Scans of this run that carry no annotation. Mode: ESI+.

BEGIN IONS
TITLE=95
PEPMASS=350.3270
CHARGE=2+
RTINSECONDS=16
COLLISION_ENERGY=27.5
151.0968 100
65.8284 76
90.9772 64
65.8304 55
89.0603 47
164.9209 27
97.0059 24
97.0091 15
679.5255 14
71.0863 13
END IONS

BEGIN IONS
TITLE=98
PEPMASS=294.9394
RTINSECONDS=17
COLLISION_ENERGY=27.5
90.9773 100
164.9208 68
80.9486 37
158.9644 29
286.9490 6
244.9024 6
97.0086 6
96.9223 6
97.0054 5
191.9433 3
END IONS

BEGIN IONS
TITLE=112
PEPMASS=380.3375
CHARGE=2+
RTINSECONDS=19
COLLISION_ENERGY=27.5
66.3904 100
195.1231 53
164.9205 45
97.0081 43
89.0603 42
66.3885 37
133.0860 36
90.9773 34
158.9644 24
151.0967 21
END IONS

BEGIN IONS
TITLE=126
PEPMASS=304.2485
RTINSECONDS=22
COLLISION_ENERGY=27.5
90.9773 100
111.1174 44
97.0081 27
164.9209 12
69.0706 10
187.1314 7
143.1248 6
224.8173 6
98.1202 6
247.8163 6
END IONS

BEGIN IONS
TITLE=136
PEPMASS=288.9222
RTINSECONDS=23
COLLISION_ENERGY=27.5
90.9773 100
220.9349 18
END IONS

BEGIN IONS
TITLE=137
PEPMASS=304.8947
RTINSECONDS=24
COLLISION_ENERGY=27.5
90.9773 100
97.0084 5
236.9083 3
END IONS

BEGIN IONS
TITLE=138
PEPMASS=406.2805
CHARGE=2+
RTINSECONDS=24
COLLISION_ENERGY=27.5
66.1461 100
97.0080 40
164.9208 26
185.0816 24
66.1480 23
331.4864 16
650.7578 15
265.7081 14
142.6435 14
152.5044 14
END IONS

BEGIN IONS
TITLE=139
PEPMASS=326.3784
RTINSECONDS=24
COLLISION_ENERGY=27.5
326.3786 100
98.9847 13
97.0066 4
159.0419 3
59.0499 3
117.0913 3
164.9209 2
80.9486 2
212.9724 2
174.9922 2
END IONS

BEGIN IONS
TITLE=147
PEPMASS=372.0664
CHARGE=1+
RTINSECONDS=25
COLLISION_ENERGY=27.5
66.0306 100
97.0068 59
66.0286 52
98.9848 44
82.9457 20
255.1978 15
324.2078 15
317.8293 15
321.9202 14
98.0672 13
END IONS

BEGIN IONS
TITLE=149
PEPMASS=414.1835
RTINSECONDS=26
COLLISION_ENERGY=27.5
97.0075 100
327.0785 76
82.9455 33
164.9208 33
90.9773 28
286.9481 26
392.3173 22
249.9600 22
240.1288 21
88.9967 19
END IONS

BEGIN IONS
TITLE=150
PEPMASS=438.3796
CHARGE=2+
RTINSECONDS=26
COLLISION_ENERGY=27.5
239.1494 100
133.0863 85
89.0604 82
164.9208 46
90.9773 37
66.5248 34
66.5268 28
97.0069 18
195.1233 15
302.8195 13
END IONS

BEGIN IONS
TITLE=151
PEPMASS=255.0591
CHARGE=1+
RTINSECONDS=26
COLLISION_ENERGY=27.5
255.0591 100
195.1382 37
97.0082 35
80.9487 30
109.1017 26
123.1174 25
98.9846 22
97.0053 20
95.0863 18
212.7513 17
END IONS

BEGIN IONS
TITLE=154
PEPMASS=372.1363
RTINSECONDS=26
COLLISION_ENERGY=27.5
65.9778 100
97.0084 28
98.9848 25
90.9773 21
65.9759 21
174.9923 18
327.0794 18
164.9207 16
202.7758 10
212.7984 10
END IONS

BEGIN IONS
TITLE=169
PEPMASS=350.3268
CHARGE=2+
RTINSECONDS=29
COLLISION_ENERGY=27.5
151.0968 100
66.4752 72
90.9773 61
89.0603 47
97.0068 29
164.9207 25
133.0860 16
80.9484 12
686.7344 12
235.0914 12
END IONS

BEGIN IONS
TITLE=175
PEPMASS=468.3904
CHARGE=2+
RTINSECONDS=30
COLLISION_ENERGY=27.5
65.7766 100
133.0862 95
89.0603 75
283.1761 61
65.7785 57
97.0074 51
354.9044 16
636.7587 14
927.6500 14
458.4312 13
END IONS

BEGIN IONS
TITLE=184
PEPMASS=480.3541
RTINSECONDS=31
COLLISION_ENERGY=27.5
97.0082 100
164.9207 67
90.9773 55
341.0579 42
80.9485 42
263.0160 41
373.7058 39
89.0603 38
146.9718 38
97.0054 37
END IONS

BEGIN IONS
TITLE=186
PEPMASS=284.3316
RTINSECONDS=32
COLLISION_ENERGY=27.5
284.3316 100
164.9209 47
80.9486 14
147.9985 11
89.0602 7
97.0062 7
268.1996 3
113.9105 3
149.9423 3
54.9024 3
END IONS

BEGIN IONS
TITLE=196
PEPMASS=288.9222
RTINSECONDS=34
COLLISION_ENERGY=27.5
90.9773 100
220.9348 20
97.0066 2
END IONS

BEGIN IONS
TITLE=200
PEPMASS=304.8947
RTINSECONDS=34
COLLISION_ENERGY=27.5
90.9773 100
97.0073 6
164.9206 2
END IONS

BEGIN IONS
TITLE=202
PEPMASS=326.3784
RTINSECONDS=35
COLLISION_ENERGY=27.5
326.3787 100
98.9846 11
97.0067 4
164.9206 2
174.9926 2
159.0420 2
212.9730 2
59.0499 2
80.9486 1
111.8886 1
END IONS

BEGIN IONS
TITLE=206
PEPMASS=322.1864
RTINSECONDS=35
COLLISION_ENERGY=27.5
97.0075 100
187.0969 55
75.9239 38
145.1226 38
297.2527 37
END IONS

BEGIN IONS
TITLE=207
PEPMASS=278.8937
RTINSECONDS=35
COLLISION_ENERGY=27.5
149.0237 100
80.9486 66
57.0708 20
209.0811 19
191.0706 17
164.9209 11
90.9773 9
97.0075 8
167.0341 6
101.0603 6
END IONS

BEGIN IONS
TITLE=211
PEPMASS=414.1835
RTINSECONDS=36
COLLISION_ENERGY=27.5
66.0275 100
97.0080 33
164.9205 26
90.9773 18
327.0793 14
80.9487 11
71.9654 10
201.2077 10
109.0623 9
127.8928 8
END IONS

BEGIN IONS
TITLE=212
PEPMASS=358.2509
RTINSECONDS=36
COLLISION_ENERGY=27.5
66.0325 100
91.0548 70
164.9208 56
149.0237 32
215.0837 32
246.9283 31
97.0084 28
90.9773 20
66.0306 19
222.8797 18
END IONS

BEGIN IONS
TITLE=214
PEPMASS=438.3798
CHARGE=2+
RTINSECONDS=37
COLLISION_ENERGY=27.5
133.0863 100
239.1494 92
89.0604 64
65.9824 51
65.9804 39
164.9207 38
97.0082 27
90.9772 20
151.0970 18
158.9643 17
END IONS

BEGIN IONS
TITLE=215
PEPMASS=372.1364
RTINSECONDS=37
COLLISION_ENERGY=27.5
90.9772 100
327.0782 91
174.9926 87
98.9847 83
97.0083 71
97.0056 65
165.1177 44
73.0291 41
298.2342 39
194.8618 38
END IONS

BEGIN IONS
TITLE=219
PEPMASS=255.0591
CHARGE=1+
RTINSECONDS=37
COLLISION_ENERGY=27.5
255.0593 100
195.1385 34
97.0061 31
97.0087 30
209.0536 27
237.1852 26
128.9538 24
80.9486 20
121.1017 20
147.8209 15
END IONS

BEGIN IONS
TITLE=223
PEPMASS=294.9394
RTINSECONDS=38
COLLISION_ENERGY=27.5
90.9773 100
164.9208 69
80.9486 32
158.9645 28
97.0066 11
244.9019 5
96.9224 5
226.8909 5
286.9500 4
119.9646 3
END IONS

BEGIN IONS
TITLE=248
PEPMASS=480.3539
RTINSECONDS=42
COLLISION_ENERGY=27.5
97.0066 100
164.9208 51
90.9773 49
327.1663 39
373.9571 35
446.8565 33
289.1594 32
89.0604 31
458.9485 29
99.0446 29
END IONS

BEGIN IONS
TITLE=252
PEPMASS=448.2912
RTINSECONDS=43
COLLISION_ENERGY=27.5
65.9932 100
80.9486 39
97.0059 21
65.9917 15
164.9207 13
90.9773 10
264.2922 10
89.0603 10
144.9548 9
128.0278 9
END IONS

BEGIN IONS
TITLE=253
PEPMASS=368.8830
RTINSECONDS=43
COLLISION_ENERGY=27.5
327.0786 100
164.9207 37
232.9084 17
80.9485 13
97.0085 11
97.0056 9
360.8945 8
82.9457 7
306.2804 7
281.1155 6
END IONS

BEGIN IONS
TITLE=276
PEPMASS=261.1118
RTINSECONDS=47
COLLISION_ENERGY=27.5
261.1122 100
243.1013 15
217.1050 4
217.0856 1
END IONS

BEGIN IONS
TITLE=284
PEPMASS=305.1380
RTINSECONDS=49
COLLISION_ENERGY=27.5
287.1273 100
305.1385 99
90.9773 41
243.1013 17
287.1086 14
128.0880 9
261.1313 8
261.1118 6
173.0592 5
97.0081 5
END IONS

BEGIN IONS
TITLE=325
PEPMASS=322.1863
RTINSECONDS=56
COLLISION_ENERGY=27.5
219.1747 100
104.0712 8
86.0607 3
157.0499 3
END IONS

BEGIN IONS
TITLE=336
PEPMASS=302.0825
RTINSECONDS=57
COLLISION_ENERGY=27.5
221.0812 100
267.1231 16
102.0920 15
193.0863 14
80.9486 14
164.9211 14
97.0063 13
165.0911 11
239.1279 8
133.0033 6
END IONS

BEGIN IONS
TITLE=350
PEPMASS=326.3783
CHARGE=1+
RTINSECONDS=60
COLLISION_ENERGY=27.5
326.3785 100
98.9847 55
174.9924 14
159.0420 12
80.9485 11
259.0214 7
59.0500 5
86.0607 3
97.0072 3
235.0498 3
END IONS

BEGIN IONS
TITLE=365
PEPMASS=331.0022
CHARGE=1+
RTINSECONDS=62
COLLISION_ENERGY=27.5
98.9847 100
159.0419 24
176.9897 14
174.9926 7
80.9485 6
82.9456 3
97.0057 3
100.9889 3
140.0110 3
96.9223 2
END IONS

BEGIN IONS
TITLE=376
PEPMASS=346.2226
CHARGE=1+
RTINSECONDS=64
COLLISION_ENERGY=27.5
97.0074 100
80.9485 61
113.0601 49
112.1000 36
57.0707 36
137.8327 35
221.8782 33
122.9719 32
283.2366 32
259.3167 31
END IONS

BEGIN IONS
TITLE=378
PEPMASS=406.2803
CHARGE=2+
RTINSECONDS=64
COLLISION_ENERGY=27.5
65.6452 100
164.9208 74
97.0081 39
222.8797 33
65.6433 31
80.9486 22
185.0817 14
459.3036 9
342.5052 9
791.3842 9
END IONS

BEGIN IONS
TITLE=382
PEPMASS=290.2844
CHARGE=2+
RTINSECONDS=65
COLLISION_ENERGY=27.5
290.2846 100
164.9209 35
65.8366 30
80.9486 27
91.0548 17
97.0066 13
65.8347 12
222.8793 6
198.2217 5
273.1089 4
END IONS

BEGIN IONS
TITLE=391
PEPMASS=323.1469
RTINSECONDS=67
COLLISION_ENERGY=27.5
80.9486 100
323.1471 94
220.1788 16
138.9066 14
82.9456 13
97.0081 12
180.8950 12
251.1263 9
97.0054 8
167.2093 8
END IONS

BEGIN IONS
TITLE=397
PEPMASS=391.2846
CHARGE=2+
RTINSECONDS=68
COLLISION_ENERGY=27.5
149.0236 100
66.3898 54
167.0342 30
71.0863 24
97.0067 23
66.3914 22
57.0708 20
80.9486 16
82.9455 13
209.0807 13
END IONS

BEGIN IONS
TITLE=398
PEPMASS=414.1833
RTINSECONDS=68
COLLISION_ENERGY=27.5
97.0070 100
80.9487 66
327.0786 59
102.1282 58
369.1268 53
174.9816 44
284.9782 40
100.1256 37
END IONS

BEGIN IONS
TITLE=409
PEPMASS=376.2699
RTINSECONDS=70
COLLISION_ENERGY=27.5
66.0310 100
80.9485 50
66.0291 39
220.1781 38
97.0063 36
157.1703 23
164.9211 22
219.1741 20
267.1595 17
158.1737 14
END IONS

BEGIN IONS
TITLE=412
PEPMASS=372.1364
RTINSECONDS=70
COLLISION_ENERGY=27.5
80.9486 100
97.0084 72
82.9456 41
57.0707 41
253.1076 40
97.0055 37
263.1656 36
117.0549 35
207.1015 33
89.0604 32
END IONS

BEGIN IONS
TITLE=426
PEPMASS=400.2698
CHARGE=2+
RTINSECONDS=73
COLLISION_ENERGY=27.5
65.9834 100
65.9854 89
164.9209 72
80.9485 64
97.0059 46
224.8771 28
284.8508 25
96.9223 23
222.8797 22
76.5962 19
END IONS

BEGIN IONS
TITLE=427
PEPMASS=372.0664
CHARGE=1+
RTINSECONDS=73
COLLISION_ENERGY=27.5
65.9901 100
80.9485 28
253.1082 23
97.0086 18
57.0708 16
225.1129 12
309.1700 12
98.9849 12
130.1542 9
347.3809 9
END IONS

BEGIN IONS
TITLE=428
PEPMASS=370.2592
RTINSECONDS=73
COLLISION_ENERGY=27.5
278.1114 100
66.0559 87
80.9487 73
328.0822 65
277.1080 36
240.0877 34
66.0540 31
82.9456 28
97.0057 27
97.0088 23
END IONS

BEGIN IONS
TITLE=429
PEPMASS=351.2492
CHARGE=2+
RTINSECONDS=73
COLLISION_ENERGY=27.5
87.0811 100
164.9206 30
80.9485 30
66.3883 25
59.0500 24
66.3902 19
214.1081 14
82.9457 10
97.0061 9
101.0603 9
END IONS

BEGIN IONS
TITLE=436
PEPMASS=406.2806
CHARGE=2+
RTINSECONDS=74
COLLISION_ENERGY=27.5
65.8031 100
164.9209 72
222.8798 33
97.0062 25
80.9485 24
185.0813 19
280.8386 12
230.2521 8
796.5407 8
606.3846 8
END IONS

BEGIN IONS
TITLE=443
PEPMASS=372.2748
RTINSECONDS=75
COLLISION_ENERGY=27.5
80.9486 100
97.0067 67
82.9456 44
327.0781 42
98.9848 38
253.1075 27
140.9035 23
164.9205 21
316.7438 20
144.0630 20
END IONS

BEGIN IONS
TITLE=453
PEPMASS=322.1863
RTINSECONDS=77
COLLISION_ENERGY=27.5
65.9248 100
219.1746 76
80.9487 50
97.0074 47
187.0969 30
65.9268 29
59.0500 12
146.8326 11
84.9368 10
74.9004 10
END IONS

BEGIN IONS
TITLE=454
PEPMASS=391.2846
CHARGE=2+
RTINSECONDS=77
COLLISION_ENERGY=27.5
149.0236 100
66.3595 67
80.9486 49
167.0343 36
97.0060 23
71.0864 21
57.0708 18
191.0707 17
97.0092 15
554.8810 12
END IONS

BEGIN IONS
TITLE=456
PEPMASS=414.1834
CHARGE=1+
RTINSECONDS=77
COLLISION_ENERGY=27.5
97.0076 100
80.9486 67
327.0790 61
164.9206 60
82.9456 42
386.2839 30
54.9699 29
150.1141 28
148.9694 26
141.8933 24
END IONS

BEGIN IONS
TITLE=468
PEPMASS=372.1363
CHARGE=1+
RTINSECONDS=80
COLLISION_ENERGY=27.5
65.9523 100
327.0785 46
80.9485 40
97.0084 27
98.9848 18
82.9456 17
174.9926 17
65.9507 14
57.0034 11
354.1486 10
END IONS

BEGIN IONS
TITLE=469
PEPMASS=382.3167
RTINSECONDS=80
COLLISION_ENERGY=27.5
80.9486 100
164.9209 44
82.9456 34
97.0062 23
59.0500 15
103.0759 15
264.0349 11
271.8506 11
268.1537 11
79.9566 10
END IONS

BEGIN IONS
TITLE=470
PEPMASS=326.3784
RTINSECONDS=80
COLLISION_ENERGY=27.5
326.3786 100
98.9847 14
66.0375 13
80.9485 11
159.0420 5
97.0063 4
82.9454 4
164.9209 3
59.0500 2
174.9926 2
END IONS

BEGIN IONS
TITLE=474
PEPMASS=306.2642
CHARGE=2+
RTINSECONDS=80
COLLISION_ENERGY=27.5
73.0656 100
164.9208 60
80.9486 49
219.1746 48
65.9901 42
145.1225 19
97.0073 17
107.0707 13
65.9920 7
89.0603 7
END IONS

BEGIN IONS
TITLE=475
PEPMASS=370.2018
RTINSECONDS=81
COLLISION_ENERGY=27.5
65.9978 100
80.9486 89
328.0818 88
97.0074 53
65.9958 46
164.9206 26
237.1125 25
196.8668 17
138.9066 17
126.9342 15
END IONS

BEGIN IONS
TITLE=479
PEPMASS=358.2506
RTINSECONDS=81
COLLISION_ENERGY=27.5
91.0549 100
164.9208 61
80.9485 58
97.0081 45
149.0235 43
215.0834 31
222.8792 24
97.0054 18
181.0159 17
END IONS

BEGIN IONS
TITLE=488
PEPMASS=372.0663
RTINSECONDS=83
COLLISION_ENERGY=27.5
327.0788 100
97.0078 96
221.0809 89
98.9848 74
80.9486 62
174.9927 54
253.1073 49
82.9454 40
229.1434 34
244.8935 33
END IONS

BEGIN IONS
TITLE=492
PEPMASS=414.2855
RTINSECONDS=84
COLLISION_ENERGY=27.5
97.0077 100
80.9484 73
327.0778 70
180.8944 51
164.9208 46
82.9454 36
301.0511 32
176.9061 31
295.1883 30
353.2921 29
END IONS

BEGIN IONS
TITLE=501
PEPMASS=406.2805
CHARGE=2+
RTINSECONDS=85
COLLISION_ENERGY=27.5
65.8039 100
164.9208 60
222.8799 42
80.9485 23
97.0088 22
97.0056 19
82.9457 18
129.0188 16
185.0812 15
448.6859 11
END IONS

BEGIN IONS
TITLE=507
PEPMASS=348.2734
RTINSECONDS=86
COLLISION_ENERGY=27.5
164.9208 100
97.0069 28
80.9485 24
222.8795 17
70.9811 9
105.0703 8
336.8861 8
154.0749 7
77.1118 6
END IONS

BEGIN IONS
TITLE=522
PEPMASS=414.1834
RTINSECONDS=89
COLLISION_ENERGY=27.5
65.9355 100
80.9487 21
327.0791 20
97.0090 18
97.0058 16
164.9209 13
90.9773 10
82.9455 10
180.8945 10
278.0815 9
END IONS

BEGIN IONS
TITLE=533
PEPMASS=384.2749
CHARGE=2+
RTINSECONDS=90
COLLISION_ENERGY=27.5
237.1124 100
66.1524 68
80.9486 61
283.1548 40
293.1751 40
102.0919 27
339.2172 27
97.0065 19
164.9212 16
209.1175 14
END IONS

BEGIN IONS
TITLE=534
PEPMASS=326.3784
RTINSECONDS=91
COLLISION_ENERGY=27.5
326.3787 100
98.9848 19
80.9486 12
66.0590 10
97.0074 4
159.0420 4
59.0500 3
164.9210 3
174.9925 3
66.0610 3
END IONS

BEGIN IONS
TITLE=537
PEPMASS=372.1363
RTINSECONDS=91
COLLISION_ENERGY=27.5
65.9523 100
65.9543 81
80.9486 53
97.0082 49
98.9848 36
327.0782 35
174.9926 25
106.8566 20
163.9149 19
175.9650 18
END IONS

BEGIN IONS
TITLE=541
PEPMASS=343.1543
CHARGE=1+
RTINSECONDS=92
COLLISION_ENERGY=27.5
163.0757 100
105.0341 58
80.9486 45
164.9209 44
240.2330 16
97.0067 15
90.9773 15
224.8762 8
166.9170 6
123.0447 5
END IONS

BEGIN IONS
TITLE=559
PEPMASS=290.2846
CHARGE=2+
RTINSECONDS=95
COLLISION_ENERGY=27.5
290.2848 100
164.9209 85
66.0596 45
91.0549 20
80.9486 19
97.0061 10
66.0577 9
222.8796 8
150.0635 6
57.7370 5
END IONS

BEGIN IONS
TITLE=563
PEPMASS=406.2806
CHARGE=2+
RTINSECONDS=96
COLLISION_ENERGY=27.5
66.1166 100
164.9210 93
222.8793 58
185.0814 41
80.9484 32
97.0091 24
97.0062 22
312.8353 14
280.8381 14
279.5072 13
END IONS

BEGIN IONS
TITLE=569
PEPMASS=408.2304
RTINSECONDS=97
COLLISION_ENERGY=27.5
251.0471 100
164.9207 73
195.1232 41
89.0604 36
80.9486 30
133.0863 30
222.8793 29
97.0064 26
311.1053 14
97.0091 11
END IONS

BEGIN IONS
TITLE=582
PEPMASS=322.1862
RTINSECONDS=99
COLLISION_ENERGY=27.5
66.0575 100
97.0069 34
80.9485 32
187.0970 26
87.0449 12
147.9986 12
157.0499 10
193.0420 10
164.9203 8
END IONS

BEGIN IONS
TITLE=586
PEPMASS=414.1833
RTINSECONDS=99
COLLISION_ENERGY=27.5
80.9485 100
97.0072 98
327.0778 79
218.7494 35
82.9457 35
227.9626 35
137.1752 34
81.9829 30
52.9249 29
END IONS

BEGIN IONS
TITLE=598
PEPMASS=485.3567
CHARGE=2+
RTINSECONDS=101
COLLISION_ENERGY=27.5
133.0862 100
89.0604 71
177.1127 35
221.1389 20
97.0084 16
149.1175 16
71.0863 15
164.9212 12
87.0446 11
485.3612 10
END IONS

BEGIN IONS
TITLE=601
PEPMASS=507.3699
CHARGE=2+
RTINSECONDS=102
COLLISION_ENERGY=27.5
133.0862 100
89.0604 86
177.1127 36
97.0082 22
71.0862 11
164.9209 10
149.1178 10
124.0809 10
80.9486 10
146.0942 8
END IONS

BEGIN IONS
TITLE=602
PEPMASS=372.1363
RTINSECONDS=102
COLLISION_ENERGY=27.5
65.9275 100
80.9485 32
327.0788 25
60.0816 19
97.0089 18
97.0057 14
281.2119 14
326.2162 12
82.9457 8
93.8694 8
END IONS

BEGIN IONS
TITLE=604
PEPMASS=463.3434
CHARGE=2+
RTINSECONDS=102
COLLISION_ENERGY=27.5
133.0862 100
89.0604 81
66.0408 40
177.1125 28
66.0389 24
71.0863 21
97.0072 18
85.1019 14
164.9209 11
87.0447 10
END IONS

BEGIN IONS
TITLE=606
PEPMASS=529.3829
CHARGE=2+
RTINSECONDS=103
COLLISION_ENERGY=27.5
133.0863 100
89.0604 98
177.1124 57
97.0087 25
97.0056 25
199.1258 21
80.9485 20
149.1175 14
85.1019 14
221.1390 13
END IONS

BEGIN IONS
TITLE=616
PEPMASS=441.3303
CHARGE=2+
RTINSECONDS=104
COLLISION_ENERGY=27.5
89.0603 100
133.0862 87
66.3915 47
177.1124 46
71.0863 29
80.9486 17
85.1019 16
66.3932 15
90.9774 14
97.0081 13
END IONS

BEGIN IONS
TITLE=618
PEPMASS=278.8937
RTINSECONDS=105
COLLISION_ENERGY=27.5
149.0237 100
57.0708 31
80.9486 23
209.0812 22
191.0705 13
167.0342 5
90.9773 2
101.0603 2
164.9208 2
END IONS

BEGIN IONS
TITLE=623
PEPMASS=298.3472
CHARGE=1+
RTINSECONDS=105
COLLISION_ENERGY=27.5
298.3473 100
97.0083 12
164.9208 8
98.9847 7
180.8947 6
97.0052 6
57.0708 4
81.0706 4
261.1808 3
263.2250 3
END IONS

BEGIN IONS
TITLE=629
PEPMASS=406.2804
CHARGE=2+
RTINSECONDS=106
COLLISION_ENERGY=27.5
65.8050 100
164.9209 52
222.8792 42
185.0813 40
97.0063 29
80.9485 22
97.0096 16
90.9773 10
259.1552 10
82.9457 9
END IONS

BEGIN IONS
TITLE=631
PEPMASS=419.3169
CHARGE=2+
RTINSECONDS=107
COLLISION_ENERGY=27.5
65.7163 100
89.0604 59
133.0863 56
97.0077 28
177.1126 27
71.0863 20
164.9206 12
85.1019 12
102.0682 11
149.1176 10
END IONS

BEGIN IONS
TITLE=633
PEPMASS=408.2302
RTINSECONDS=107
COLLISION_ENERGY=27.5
65.9189 100
164.9208 68
251.0473 64
89.0605 44
133.0863 34
195.1231 34
80.9485 31
222.8796 20
97.0087 14
90.9774 10
END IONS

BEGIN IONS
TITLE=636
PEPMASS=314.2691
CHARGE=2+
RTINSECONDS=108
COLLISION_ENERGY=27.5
91.0549 100
92.0583 44
97.0070 42
80.9486 23
279.2325 21
149.0236 20
150.0269 15
98.9847 9
228.8645 7
210.0851 7
END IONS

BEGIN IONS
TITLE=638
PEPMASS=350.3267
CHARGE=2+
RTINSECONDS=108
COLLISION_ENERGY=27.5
151.0967 100
97.0066 79
164.9209 62
89.0604 49
80.9485 27
228.6438 24
90.9772 24
224.8761 18
238.1910 11
306.7564 10
END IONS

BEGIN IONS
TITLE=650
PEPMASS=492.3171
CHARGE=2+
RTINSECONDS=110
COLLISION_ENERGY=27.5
164.9211 100
220.9350 95
80.9486 82
306.8525 72
97.0089 66
97.0060 61
90.9774 50
288.9223 50
89.0605 48
449.3944 36
END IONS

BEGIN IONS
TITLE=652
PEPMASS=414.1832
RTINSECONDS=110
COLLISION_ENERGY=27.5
65.9676 100
97.0070 38
80.9484 26
65.9657 26
90.9773 17
102.1285 16
327.0792 12
107.9674 11
298.3351 11
390.7206 11
END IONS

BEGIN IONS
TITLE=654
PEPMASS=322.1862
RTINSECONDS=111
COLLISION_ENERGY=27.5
65.9503 100
65.9523 85
97.0080 59
80.9485 39
187.0972 34
89.0604 24
57.0708 20
304.3775 17
156.9915 16
160.1119 16
END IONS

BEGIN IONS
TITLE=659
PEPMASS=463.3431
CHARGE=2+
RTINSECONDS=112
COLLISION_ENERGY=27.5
89.0603 100
133.0862 90
65.9050 53
177.1125 45
71.0863 21
97.0077 21
102.0680 16
87.0447 14
80.9486 13
149.1175 12
END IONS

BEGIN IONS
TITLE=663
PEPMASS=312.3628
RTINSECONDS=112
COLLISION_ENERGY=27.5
98.9848 100
312.3629 100
155.0470 34
159.0421 23
211.1098 19
215.1048 8
91.0549 4
267.1722 4
80.9485 4
57.0707 4
END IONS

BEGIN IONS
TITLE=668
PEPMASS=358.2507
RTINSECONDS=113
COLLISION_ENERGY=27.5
91.0549 100
164.9209 54
149.0236 31
97.0077 24
215.0837 21
80.9486 14
209.0811 13
86.0015 12
191.0705 12
222.8800 11
END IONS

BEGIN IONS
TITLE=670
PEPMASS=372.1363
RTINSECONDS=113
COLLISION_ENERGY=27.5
66.0541 100
97.0074 34
80.9486 33
98.9849 18
327.0779 16
259.0789 10
254.8526 10
356.7285 10
236.8872 10
178.8710 9
END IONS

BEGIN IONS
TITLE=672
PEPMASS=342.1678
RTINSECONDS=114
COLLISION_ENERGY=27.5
301.1416 100
80.9486 50
97.0062 27
164.9210 22
82.9455 19
97.0089 15
289.2647 14
61.0360 10
END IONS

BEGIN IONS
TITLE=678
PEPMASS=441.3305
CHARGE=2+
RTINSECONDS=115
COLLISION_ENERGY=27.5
133.0863 100
89.0604 80
177.1124 40
66.4178 30
71.0863 21
85.1019 17
80.9486 14
90.9773 12
87.0448 12
221.1385 12
END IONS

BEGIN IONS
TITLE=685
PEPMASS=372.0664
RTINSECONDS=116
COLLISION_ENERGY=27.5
98.9847 100
80.9487 80
97.0082 62
174.9925 61
97.0055 55
250.9996 52
90.9775 44
207.9062 43
99.0745 42
82.0329 38
END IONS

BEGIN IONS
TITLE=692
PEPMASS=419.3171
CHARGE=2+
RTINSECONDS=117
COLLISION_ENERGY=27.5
89.0604 100
133.0863 87
177.1125 38
71.0863 30
66.5600 29
66.5580 21
80.9486 17
97.0079 14
85.1019 14
87.0447 12
END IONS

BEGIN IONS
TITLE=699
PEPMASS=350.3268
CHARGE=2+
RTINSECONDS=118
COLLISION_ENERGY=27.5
151.0968 100
65.8783 71
164.9210 71
65.8803 57
89.0603 50
80.9486 36
97.0065 35
90.9774 29
224.8762 21
71.0863 17
END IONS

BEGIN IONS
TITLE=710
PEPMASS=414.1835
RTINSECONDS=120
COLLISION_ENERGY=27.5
97.0079 100
164.9210 47
327.0791 44
80.9486 35
180.8949 22
82.9457 21
393.2083 21
318.0061 20
57.9532 16
END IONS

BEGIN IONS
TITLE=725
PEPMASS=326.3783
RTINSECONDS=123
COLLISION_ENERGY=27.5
326.3786 100
98.9848 12
80.9485 7
97.0078 4
59.0500 3
159.0421 3
174.9924 2
57.0708 2
82.9454 2
117.0913 1
END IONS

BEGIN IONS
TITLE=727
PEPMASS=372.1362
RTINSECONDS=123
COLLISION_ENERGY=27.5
66.0330 100
97.0064 30
174.9923 22
327.0783 22
66.0315 19
80.9486 19
98.9850 14
225.2744 12
90.9773 12
344.7691 11
END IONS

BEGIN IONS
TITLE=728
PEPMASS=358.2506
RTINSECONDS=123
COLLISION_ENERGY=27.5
91.0549 100
149.0235 68
164.9208 61
215.0835 45
97.0084 35
159.0206 23
209.0807 17
97.0057 17
191.0708 17
246.9528 16
END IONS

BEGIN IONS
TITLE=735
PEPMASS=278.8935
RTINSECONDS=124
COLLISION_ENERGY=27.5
149.0236 100
80.9486 30
209.0811 18
191.0706 14
57.0708 14
167.0341 6
97.0083 3
164.9207 3
90.9772 3
101.0602 3
END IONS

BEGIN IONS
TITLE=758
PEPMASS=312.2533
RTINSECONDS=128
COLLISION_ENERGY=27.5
98.9847 100
97.0087 42
80.9484 27
172.2063 25
155.0471 25
97.0053 21
211.1337 15
90.9773 14
159.0418 13
249.1851 11
END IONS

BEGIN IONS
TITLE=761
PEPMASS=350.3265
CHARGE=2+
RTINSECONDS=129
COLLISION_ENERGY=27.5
151.0968 100
66.2333 78
164.9208 66
89.0603 44
80.9486 24
97.0079 21
90.9771 16
165.0765 14
119.0707 14
85.1017 13
END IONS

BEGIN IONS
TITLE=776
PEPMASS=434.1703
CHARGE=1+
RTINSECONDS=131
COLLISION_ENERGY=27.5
164.9209 100
97.0087 56
223.0647 55
97.0059 55
80.9487 47
277.7597 29
341.8093 26
375.9547 25
59.9179 24
END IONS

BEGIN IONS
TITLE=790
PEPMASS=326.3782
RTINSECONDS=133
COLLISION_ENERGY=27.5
326.3787 100
98.9848 19
65.9875 11
80.9486 8
174.9927 4
159.0420 4
97.0066 3
164.9208 2
59.0499 2
115.1574 1
END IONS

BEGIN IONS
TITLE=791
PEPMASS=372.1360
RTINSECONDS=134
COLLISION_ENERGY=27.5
65.9680 100
97.0077 28
327.0789 23
98.9848 20
80.9487 19
61.9027 10
174.9930 10
82.9456 10
89.0605 10
260.7568 8
END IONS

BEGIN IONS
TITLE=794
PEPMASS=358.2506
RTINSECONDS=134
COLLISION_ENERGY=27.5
66.0991 100
91.0549 98
164.9211 90
149.0237 57
97.0077 53
215.0838 51
80.9484 26
222.8790 22
90.9773 22
351.3725 19
END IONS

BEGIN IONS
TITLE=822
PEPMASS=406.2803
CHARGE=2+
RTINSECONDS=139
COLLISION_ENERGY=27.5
65.8667 100
164.9209 48
185.0809 46
97.0073 43
65.8648 31
222.8796 28
80.9485 23
90.9774 22
82.9457 21
129.0187 17
END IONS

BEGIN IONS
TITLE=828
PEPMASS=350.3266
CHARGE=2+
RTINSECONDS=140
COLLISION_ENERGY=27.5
151.0968 100
65.8927 97
164.9207 57
89.0604 48
119.0709 34
165.0761 32
97.0070 28
147.0655 26
103.0396 18
80.9485 16
END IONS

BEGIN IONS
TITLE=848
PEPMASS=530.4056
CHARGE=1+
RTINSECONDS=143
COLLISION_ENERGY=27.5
97.0069 100
89.0602 90
80.9485 82
345.7050 34
237.8213 34
273.0137 33
67.8928 31
70.9357 31
62.0501 30
END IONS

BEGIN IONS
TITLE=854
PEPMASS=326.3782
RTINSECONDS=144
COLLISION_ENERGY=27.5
326.3786 100
98.9847 11
66.0144 8
80.9485 6
59.0499 3
97.0065 3
174.9925 3
159.0420 2
164.9209 1
186.2222 1
END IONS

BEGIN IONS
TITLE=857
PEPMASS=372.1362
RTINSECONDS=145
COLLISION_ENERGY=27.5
66.0350 100
97.0077 33
327.0785 28
80.9485 21
98.9849 17
174.9922 16
90.9775 14
120.1193 10
141.9501 9
159.0416 9
END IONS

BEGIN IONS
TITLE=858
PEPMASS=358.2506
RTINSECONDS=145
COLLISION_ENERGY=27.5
91.0548 100
164.9209 84
149.0237 72
215.0834 66
97.0082 40
222.8789 32
159.0206 22
275.1405 18
104.1221 15
80.9484 15
END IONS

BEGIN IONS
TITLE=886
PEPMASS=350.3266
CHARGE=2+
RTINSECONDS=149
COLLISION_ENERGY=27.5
151.0967 100
66.1826 67
89.0603 53
164.9208 51
90.9773 21
227.2007 21
97.0062 16
80.9486 15
66.1811 15
71.0863 14
END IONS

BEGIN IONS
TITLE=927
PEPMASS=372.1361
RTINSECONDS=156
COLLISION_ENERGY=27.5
97.0083 100
98.9848 67
90.9772 53
80.9485 52
327.0786 47
251.0006 38
174.9930 34
229.1337 29
82.9455 29
297.9088 26
END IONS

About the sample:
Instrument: Thermo Q Exactive Orbitrap
Method: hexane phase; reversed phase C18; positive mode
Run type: blank
Project: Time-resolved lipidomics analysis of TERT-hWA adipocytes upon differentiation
